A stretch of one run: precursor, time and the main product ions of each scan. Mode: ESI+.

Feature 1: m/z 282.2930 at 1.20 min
strong (>30%): 265.2067 263.1143 247.2229
medium (5-30%): 265.8906 264.2523 263.9572 262.0574 252.0175 250.0756 249.0386 245.2516 221.1138 219.9882 209.0265 208.0290 205.0335 203.0154 179.9763 179.0644 177.1245 163.1344 149.0916 142.0886 138.9839 137.1200 135.0567 123.1149 121.1630 111.0948 109.1321
weak (<5%): 251.0634 183.1596 175.0730 165.0864 151.0239 148.1397

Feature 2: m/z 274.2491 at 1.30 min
strong (>30%): 241.9969
medium (5-30%): 255.9896 243.0166

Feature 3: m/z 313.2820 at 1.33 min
strong (>30%): 296.1693 295.0782 293.0776 257.1614 239.1932 137.0456 123.1062
medium (5-30%): 310.0651 297.1965 294.1585 292.1780 282.1156 279.9905 275.2002 270.7128 265.9107 259.2733 255.0367 251.9850 248.9502 237.2343 222.2094 217.9072 195.1678 191.0219 178.9450 173.2110 172.2018 168.1361 167.1437 165.1962 132.9997 125.1478

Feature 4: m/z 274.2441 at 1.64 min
strong (>30%): 241.9971
medium (5-30%): 256.0450 243.0254

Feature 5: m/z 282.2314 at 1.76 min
strong (>30%): 265.2020 263.1813 247.2045
medium (5-30%): 269.1477 266.0681 264.0348 262.0455 249.0290 248.1496 242.0506 231.0768 221.0266 212.1639 207.9736 206.0461 205.1329 179.9983 179.0666 177.0789 163.0954 156.1274 153.0300 151.1631 149.0822 135.1242 122.1462 121.1353 111.1239 109.1075
weak (<5%): 254.9796 237.0621 219.9642 195.0926 181.9868 151.9920 123.0558

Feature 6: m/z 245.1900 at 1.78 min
strong (>30%): 227.1022 217.0640 198.9993 120.1483 119.9970
medium (5-30%): 243.0388 242.8495 241.9590 233.9596 229.2453 229.0531 226.1489 225.9402 225.1172 221.8660 221.2411 214.9604 203.0217 200.1250 197.0690 194.8652 187.0786 173.0220 172.0212 168.9048 164.9972 152.9905 146.0877 130.8929 115.9751 114.0155 109.0797 101.0377
weak (<5%): 208.0542

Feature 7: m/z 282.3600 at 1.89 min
strong (>30%): 265.1722 263.1087 247.2112 137.0376
medium (5-30%): 266.2539 264.0972 262.0010 256.7518 250.9594 249.9357 249.0412 248.1987 236.0444 221.9738 220.9831 219.9582 205.0706 191.0824 185.1001 179.9991 177.1490 170.1356 165.1794 164.2038 163.1219 161.0146 157.0105 152.1600 149.0600 142.0715 136.0843 135.1648 123.0917 121.1470 111.1143 109.0159

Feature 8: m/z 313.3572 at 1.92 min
strong (>30%): 295.2274 295.0243 294.1269 275.7887 269.8760 268.1214 266.8656 257.1466 256.0012 251.8074 249.0276 248.0948 239.0491 237.2245 234.9911 179.9592 167.1607 159.1426 137.0267 123.1185 109.1325
medium (5-30%): 296.3342 276.3442 269.1467 265.0534 258.2690 256.9170 235.8970 219.0529 210.1155 202.0530 172.1443 157.0528 145.0294 107.0841 103.1340

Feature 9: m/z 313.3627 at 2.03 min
strong (>30%): 297.0594 296.3322 295.2908 295.0214 294.1644 293.7232 293.1722 282.1796 278.2735 270.9313 269.7864 266.0796 258.2270 257.2130 253.8087 252.9442 243.0844 237.0459 223.1155 221.1148 191.0220 173.1663 172.1078 171.0842 137.1018 117.0606 109.1372
medium (5-30%): 266.8287 253.9245 250.2716 239.1476 213.8347 185.0458 167.0906 129.0172 123.1472

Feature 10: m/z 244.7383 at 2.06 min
strong (>30%): 227.0434 226.0637 225.0374 217.0852 120.0612
medium (5-30%): 223.0215 211.8996 209.1854 208.9902 207.1466 203.9280 199.0277 195.0794 187.1781 186.2401 183.1468 174.9596 173.0432 160.9904 154.1047 153.0268 131.1000 125.1231

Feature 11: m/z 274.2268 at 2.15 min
strong (>30%): 242.0224
medium (5-30%): 264.0219 257.1008 256.0591 255.8698 255.2250 254.8755 254.0827 245.1753 244.9991 243.1151 242.8945 234.8797 232.8658 229.8323 228.0202 226.2718 216.1467 213.0543 211.9456 205.0590 192.9771 183.1189 161.0770 131.9908
weak (<5%): 232.1493 230.9918 230.1003 228.8029 223.8344 212.8039 202.1156 190.0835 184.8656 179.0970 134.0218

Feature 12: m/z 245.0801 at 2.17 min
strong (>30%): 217.0578 120.0777
medium (5-30%): 228.8971 228.1503 227.8205 227.0088 226.0333 215.0845 210.9594 203.8258 201.9906 200.0939 198.9607 183.0095 180.9770 170.1470 130.0130 117.9594 106.9953
weak (<5%): 242.9902 240.9904 225.0000 216.0214 183.9292 172.9277 152.0846 145.0217 134.0217 119.0382

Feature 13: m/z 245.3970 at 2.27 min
strong (>30%): 217.0504 120.1035
medium (5-30%): 229.8965 228.9291 228.0843 227.7725 226.9920 225.9501 225.0471 221.7727 210.1464 201.9819 200.8981 198.9410 188.0841 186.9006 185.0187 159.1128 152.9346 131.0176 121.1152
weak (<5%): 211.9281 182.0533 162.0838 147.0215 107.1399

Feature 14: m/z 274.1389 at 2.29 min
strong (>30%): 242.0060 227.9093
medium (5-30%): 256.9916 256.0809 254.9860 253.9194 245.9970 245.0903 242.9906 236.9596 231.0910 229.8199 228.9844 227.1183 213.9566 212.8642 211.2095 205.0587 199.8696 198.0002 192.9580 163.0222 135.9282
weak (<5%): 270.7407 258.0537 255.3037 254.1397 247.0007 241.0925 237.9906 202.8651 193.9906 173.9594 154.8966 146.0217 121.0775

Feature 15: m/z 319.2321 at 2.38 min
strong (>30%): 302.1055 301.0706 283.0792 231.0047
medium (5-30%): 300.1573 299.8403 299.2112 298.9926 297.8624 284.0316 281.7516 275.3148 267.0427 265.0437 259.2150 258.8447 257.0747 255.1378 249.0035 231.9532 216.9911 187.1221
weak (<5%): 301.7587 301.2814 277.0499 272.1579 270.8344 236.1156 229.1690 227.2072 202.9934 198.0219 189.0556 173.0219 167.8976 167.0219

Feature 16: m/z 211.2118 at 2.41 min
strong (>30%): 193.0229 192.0602 191.8603 191.0317 185.9285 183.1593 174.9592 150.9594 149.1156 147.0531
medium (5-30%): 208.8338 194.9904 181.9902 173.0204 168.8936 167.9898 165.1771 163.0526 153.0508 133.0827 131.0471

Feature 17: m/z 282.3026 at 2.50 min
strong (>30%): 265.1983 249.0242 247.2002
medium (5-30%): 266.2867 264.0365 263.3061 263.0948 260.9387 251.0537 250.0105 248.1837 246.2043 222.0670 205.0399 203.0839 191.0134 188.0803 181.0221 179.9943 178.9211 177.0562 171.0423 166.9408 165.1396 163.0831 161.0214 156.1313 149.0949 145.0032 137.1027 135.0596 133.0750 111.1071 109.0592
weak (<5%): 191.2419 159.1001

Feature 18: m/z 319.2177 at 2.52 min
strong (>30%): 301.0508 283.0723 230.9798
medium (5-30%): 302.0242 300.0991 299.2342 284.0782 266.9695 260.0132 249.0140 232.0333 218.9262 216.9144 175.0183
weak (<5%): 278.2310 274.8750 271.8879 268.0892 267.8812 258.8351 256.9964 256.1055 255.1039 237.7411 202.1916

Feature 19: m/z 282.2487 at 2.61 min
strong (>30%): 265.1655 263.2065 249.0795 247.2348 163.1523
medium (5-30%): 264.1218 262.0519 252.2110 248.2312 237.1143 235.9662 226.1358 222.9898 221.9717 220.0390 212.2269 207.9365 204.9956 203.0484 202.0752 191.0352 180.0464 177.0760 176.0214 175.0834 165.0630 156.1806 151.0946 149.0783 139.1102 138.1493 135.1391 125.0819 123.1657 113.9422 111.1386

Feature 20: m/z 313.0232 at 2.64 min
strong (>30%): 296.0681 295.1259 293.7412 293.1185 292.1864 285.1356 280.0348 268.0842 258.1725 257.2085 254.1429 225.1158 219.1793 211.2406 150.0436 149.0990 137.0747 136.9059
medium (5-30%): 291.6788 289.7407 288.8046 283.3065 282.3221 279.1796 278.8188 275.0201 265.9644 259.0217 252.0843 251.0285 249.8348 236.9991 212.0533 150.9922 109.1040 103.0799

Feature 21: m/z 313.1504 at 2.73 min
strong (>30%): 310.2430 303.8195 294.1270 293.1778 276.2139 271.2119 268.1669 257.2413 249.0150 219.0445 137.0134 123.1427 111.1429 109.0772
medium (5-30%): 310.9653 295.0566 291.2086 288.0218 279.0576 275.2095 269.9189 269.1802 254.2144 253.9988 251.8899 239.1915 238.9617 237.1466 225.0844 214.0629 209.0844 168.9594 158.0842 135.0277 125.0844

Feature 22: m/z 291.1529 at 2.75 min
strong (>30%): 273.0724 263.0279 245.0149 230.9727 123.0240
medium (5-30%): 289.0217 274.1163 272.0500 270.9872 267.0269 266.8694 261.2924 261.0286 258.9731 256.1216 255.0424 253.0730 247.9968 235.0129 233.0862 226.0531 221.0494 220.7723 219.8031 204.9287 202.9377 194.9382 192.9665 187.1964 169.1668 166.9972 151.0269 145.8967 134.1395
weak (<5%): 198.9277 171.2092

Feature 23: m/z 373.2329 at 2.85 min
strong (>30%): 355.1481 345.1496 327.1013 265.0866 253.1054 225.0748
medium (5-30%): 356.2544 353.9296 353.1807 346.1317 328.1453 266.1544 254.1326 246.0548 235.1122 229.1309 228.0789 226.1261 218.0459 207.1331 200.1001 179.0486
weak (<5%): 369.7479 354.2109 342.9906 338.0556 337.8420 337.1994 327.9242 319.0432 284.9766 259.1189 255.0158 199.0835 179.2110 174.1154

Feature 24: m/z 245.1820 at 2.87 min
strong (>30%): 226.9583 226.1425 217.0387 215.1431 120.0442
medium (5-30%): 242.0841 229.0472 227.8655 227.0564 224.9440 221.9189 212.0842 205.0845 203.9253 198.0217 183.0692 176.0845 173.0843 159.0827 143.0375 133.0383 124.8668 120.9419 118.9902 109.0219
weak (<5%): 225.1369 223.9213 216.0217

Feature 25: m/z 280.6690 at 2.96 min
strong (>30%): 208.0628 205.0404 202.0893 187.0706
medium (5-30%): 262.0380 249.0507 248.0281 230.0008 221.0524 220.0719 209.0487 206.0378 204.0410 203.0632 192.0210 191.0242 188.0397 186.1191 179.0486 178.0658 177.0618 176.0743 169.0618 164.0333 163.0814 161.0740 159.0951 158.0805 151.1212 148.0895 145.0783 135.1339 133.0918 131.0725
weak (<5%): 160.0795 117.0861

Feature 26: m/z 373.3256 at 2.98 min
strong (>30%): 355.1163 345.1750 327.1528 265.1120
medium (5-30%): 356.0783 346.1040 337.0586 328.1574 266.1766 253.0967 246.1170 229.1182 228.0710 225.0951 210.0972
weak (<5%): 354.1741 314.0525 309.1592 281.1277 255.0863 253.2930 218.0289 179.0895

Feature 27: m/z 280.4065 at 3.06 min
strong (>30%): 208.0514 205.0142 202.0683 187.0395 177.0592
medium (5-30%): 262.0723 248.9907 248.0089 231.0315 230.0684 220.0730 209.0355 206.0365 204.0615 203.0239 192.0537 188.0772 186.1010 179.0643 178.0558 176.0893 169.0330 164.0562 163.0559 162.1001 161.0814 160.1100 159.0967 151.0802 149.0669 148.0399 145.0271 141.1077 135.0944 133.0960 131.0394

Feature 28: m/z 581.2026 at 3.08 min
strong (>30%): 302.0419
medium (5-30%): 303.0132 272.0707
weak (<5%): 545.9984

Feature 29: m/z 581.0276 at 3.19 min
strong (>30%): 544.9497 543.9047 344.1154 302.0129
medium (5-30%): 564.0013 562.7103 561.4819 551.1324 548.8905 547.9618 546.2316 545.7935 542.8011 542.4906 539.4364 537.3035 533.9492 530.1030 521.7972 518.0417 516.9661 513.9827 505.9409 502.7405 495.9310 484.9904 475.0534 473.7727 415.9000 377.2718 338.9019 335.1178 314.9505 303.0362 271.9978 195.9596

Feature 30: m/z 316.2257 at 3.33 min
strong (>30%): 299.0607 102.1151
medium (5-30%): 312.6973 304.0705 300.8344 298.1407 297.8819 296.0330 285.1845 284.1695 275.2403 272.9724 272.2722 270.8409 260.1156 257.1767 256.3127 256.1262 255.1136 254.1802 245.0405 216.0747 207.9594 207.0831 184.0893 123.1327 103.1062
weak (<5%): 301.8972 297.1517 293.0530 279.0843 261.8030 248.9589 211.8968 153.1154 138.9906

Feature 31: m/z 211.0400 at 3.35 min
strong (>30%): 193.0725 190.8290 183.1642 181.0848 163.0795 153.0454 149.1182 120.9568
medium (5-30%): 207.9212 190.9686 176.9284 174.9594 170.9591 168.9950 168.8288 166.0845 161.0802 146.0213 125.0117 121.1490 103.0845

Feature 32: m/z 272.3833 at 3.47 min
strong (>30%): 172.1010 140.1162 123.1413
medium (5-30%): 255.0484 253.9938 253.0343 252.0841 244.9661 228.9259 132.1292 116.0551 115.0745
weak (<5%): 240.1442 239.0007 229.1301 227.8522 225.9321 225.0379 216.1803 205.0795 183.0669 180.9284 133.0450

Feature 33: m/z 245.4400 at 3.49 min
strong (>30%): 226.0288 217.0875 213.0220 120.0660
medium (5-30%): 243.8032 227.9629 226.8648 221.9276 218.0956 217.2082 216.1343 215.9280 212.0174 209.1170 199.8719 198.9970 197.9914 195.1440 194.9941 187.9908 185.0575 183.1255 182.0415 181.1470 176.0216 174.9906 172.8970 172.1530 169.1642 163.0219 161.0530 131.0841 130.0531 125.9446 100.9881

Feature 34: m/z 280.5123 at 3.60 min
strong (>30%): 261.1460 208.0395 205.0143 202.0296 187.0435 179.0381 178.0445 177.0691 159.1060
medium (5-30%): 262.0231 249.0525 248.0303 231.0192 229.9747 220.0186 206.0078 204.0791 203.0670 192.0580 190.9743 188.0538 186.0798 180.0332 176.0628 174.0671 169.0470 164.0460 163.0607 162.0345 161.0387 160.0869 151.0804 141.0678 137.0625 135.0491 131.1017

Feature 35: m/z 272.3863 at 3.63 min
strong (>30%): 255.0455 253.9585 252.2119 228.9855 210.9639
medium (5-30%): 262.9594 257.2318 253.2050 252.9460 245.0164 244.0217 242.0993 238.8360 237.2172 236.9815 235.1329 230.9890 228.0818 227.8389 226.9617 211.9510 209.9281 206.0352 205.0693 204.8767 201.9594 200.8980 193.0782 155.0528 145.0220 143.8657 140.1108 135.0844 133.1780 123.1413 115.1494

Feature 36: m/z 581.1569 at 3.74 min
strong (>30%): 568.3468 563.0481 545.8879 543.9161 542.9847 519.8600 518.9761 301.9761
medium (5-30%): 570.5220 564.5494 564.0664 562.7668 561.8956 561.4641 548.1000 544.9495 544.1126 534.9031 528.9611 526.9879 522.0559 521.8096 517.8154 517.0367 507.1372 494.9319 456.8343 448.1086 429.0661 372.0772 358.8905 356.3643 355.9254 353.9344 342.0532 270.0487

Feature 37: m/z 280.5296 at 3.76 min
strong (>30%): 262.0593 247.9800 208.0051 205.0169 202.0219 187.0087 179.0143 177.0411 137.0240
medium (5-30%): 263.0887 261.1172 252.0283 249.0363 235.0574 234.0561 231.0276 219.9793 218.9369 218.1667 206.1257 204.0007 192.0178 190.9810 181.0657 180.0313 177.9687 176.0492 169.0551 164.0812 163.1086 161.0294 159.1096 151.0187 145.0392 132.0404 131.1458

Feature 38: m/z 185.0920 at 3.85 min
strong (>30%): 179.1795 168.8964 167.1519 165.0567 159.8963 123.0219 109.1091
medium (5-30%): 164.8330 160.9566 155.0844 152.9891 143.9265 124.9502
weak (<5%): 140.8930 138.9549 100.0227

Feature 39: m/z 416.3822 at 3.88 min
strong (>30%): 398.1525 397.3386 396.9888 388.2760 384.0918 382.0461 380.0376 371.0954 356.0979 296.1754 270.9566 167.9265
medium (5-30%): 414.8572 409.9907 400.0634 398.9325 386.0839 380.9024 377.1294 372.9985 369.0759 368.0222 357.0170 356.7782 344.0844 338.1122 336.1780 316.1030 283.9601 255.1141 253.8506 243.1470 210.0394 205.8663 144.0843 118.9603

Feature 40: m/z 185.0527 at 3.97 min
strong (>30%): 166.8966 141.9429 123.0558
medium (5-30%): 167.1022 165.0955 162.0219 160.8719 159.8850 157.0218 140.0529 112.9895 111.0486 107.0839

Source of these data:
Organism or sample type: Fungi
Acquired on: amaZon X
Preparation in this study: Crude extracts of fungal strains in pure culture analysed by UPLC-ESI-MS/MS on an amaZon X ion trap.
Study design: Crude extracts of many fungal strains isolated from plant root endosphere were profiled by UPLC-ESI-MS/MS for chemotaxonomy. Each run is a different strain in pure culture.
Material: crude extract of pure fungal culture
Method: UPLC-ESI-MS/MS, amaZon X
Setting: root endosphere isolate
Project: Metabolomics-based chemotaxonomy of root endophytic fungi - UPLC-ESI-MS/MS dataset
Repository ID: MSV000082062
